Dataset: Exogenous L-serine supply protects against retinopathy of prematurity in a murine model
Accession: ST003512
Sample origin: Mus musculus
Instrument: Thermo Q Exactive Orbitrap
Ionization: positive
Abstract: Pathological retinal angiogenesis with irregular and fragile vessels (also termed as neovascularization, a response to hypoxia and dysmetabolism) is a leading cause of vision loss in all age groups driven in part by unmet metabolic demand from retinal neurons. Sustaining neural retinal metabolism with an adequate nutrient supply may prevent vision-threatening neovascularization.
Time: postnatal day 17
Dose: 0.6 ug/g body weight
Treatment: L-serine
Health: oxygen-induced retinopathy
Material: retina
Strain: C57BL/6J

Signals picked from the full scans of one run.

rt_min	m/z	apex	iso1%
1.54	142.097	1.4e5	-
1.54	138.066	1.4e5	-
1.54	85.076	1.4e5	-
1.54	167.092	1.3e5	-
1.54	170.092	1.3e5	-
1.54	130.061	1.2e5	-
1.54	153.077	1.2e5	-
1.54	111.055	1.2e5	-
1.54	91.051	1.2e5	-
1.54	88.051	1.1e5	-
1.54	142.061	1.1e5	-
1.54	126.102	1.1e5	-
1.54	129.066	1.1e5	-
1.54	95.061	1.1e5	-
1.54	179.092	9.6e4	-
1.54	111.092	9.4e4	-
1.54	158.092	9.3e4	-
1.54	85.040	9.1e4	-
1.54	123.066	8.8e4	-
1.54	99.067	8.3e4	-
1.54	145.097	8.0e4	-
1.54	166.097	7.9e4	-
1.54	169.108	7.5e4	-
1.54	99.092	7.2e4	-
1.54	115.050	7.2e4	-
1.54	143.081	7.0e4	-
1.54	147.010	6.6e4	-
1.54	193.108	6.6e4	-
1.54	118.061	6.6e4	-
1.54	127.061	6.5e4	-
1.54	163.097	6.4e4	-
1.54	138.102	6.4e4	-
1.54	168.112	6.3e4	-
1.54	100.087	6.3e4	-
1.54	132.076	6.3e4	-
1.54	89.035	6.2e4	-
1.54	149.082	6.2e4	-
1.54	165.077	6.1e4	-
1.54	141.065	6.1e4	-
1.54	171.087	5.9e4	-
